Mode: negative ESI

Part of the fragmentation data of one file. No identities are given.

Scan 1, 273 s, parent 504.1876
504.1876: 999

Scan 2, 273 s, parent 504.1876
61.9885: 999, 504.1874: 94, 202.0788: 34

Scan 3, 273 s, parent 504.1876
61.9884: 999, 504.1860: 145, 202.0788: 112

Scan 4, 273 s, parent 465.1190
465.1190: 999

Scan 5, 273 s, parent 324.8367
324.8367: 999, 126.9050: 719, 78.9189: 398, 202.0788: 141

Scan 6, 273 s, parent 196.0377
196.0377: 999

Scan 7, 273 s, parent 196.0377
196.0375: 999, 178.0270: 529, 167.0347: 390, 122.0373: 314, 123.0450: 249, 80.9651: 240, 149.0244: 161, 150.0322: 154

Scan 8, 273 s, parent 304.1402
241.1446: 999, 61.9884: 126, 169.1234: 66, 202.0788: 56

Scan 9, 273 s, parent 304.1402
241.1445: 999, 202.0788: 160, 61.9884: 123, 169.1232: 58

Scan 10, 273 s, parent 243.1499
241.1445: 999

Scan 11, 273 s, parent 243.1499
243.1503: 999, 171.1292: 89, 202.0788: 50, 169.1235: 48, 170.1268: 45, 71.0139: 33, 225.1402: 24

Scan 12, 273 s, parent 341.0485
341.0488: 999, 313.0540: 37, 202.0788: 36, 108.0218: 31, 285.0588: 25

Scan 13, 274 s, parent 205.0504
205.0509: 999, 163.0401: 95

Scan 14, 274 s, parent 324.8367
265.1081: 999, 324.8368: 621, 266.1115: 175

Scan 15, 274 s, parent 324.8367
324.8369: 999, 126.9051: 125, 78.9189: 61, 202.0788: 42

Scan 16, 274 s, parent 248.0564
248.0564: 999

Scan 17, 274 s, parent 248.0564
248.0564: 999, 160.0404: 119

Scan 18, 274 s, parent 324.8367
324.8369: 999, 126.9051: 131, 202.0788: 61, 78.9189: 53

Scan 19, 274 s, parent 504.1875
61.9885: 999, 504.1873: 101, 202.0788: 38

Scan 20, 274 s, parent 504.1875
61.9885: 999, 202.0788: 77, 504.1878: 77, 441.1922: 60

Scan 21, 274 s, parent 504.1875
61.9884: 999, 202.0788: 44

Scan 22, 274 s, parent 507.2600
507.2599: 999

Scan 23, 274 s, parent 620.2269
620.2269: 999

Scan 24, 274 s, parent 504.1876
61.9884: 999, 504.1872: 105, 202.0788: 69

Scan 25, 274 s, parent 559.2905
559.2906: 999

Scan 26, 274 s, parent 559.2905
559.2908: 999, 490.2203: 939, 445.2268: 330, 167.0349: 312, 268.1353: 306, 353.1158: 175, 317.0664: 143, 175.0764: 126,
267.1277: 120, 202.0788: 86, 241.1446: 82, 269.1427: 72, 313.1278: 67, 177.0922: 65

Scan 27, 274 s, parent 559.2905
559.2922: 999, 490.2205: 781, 445.2271: 270, 268.1355: 247, 523.2560: 200

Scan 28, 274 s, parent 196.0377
196.0379: 999, 178.0272: 264, 167.0351: 172, 149.0245: 87, 80.9652: 69

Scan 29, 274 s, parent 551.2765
551.2766: 999

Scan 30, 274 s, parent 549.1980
549.1979: 999
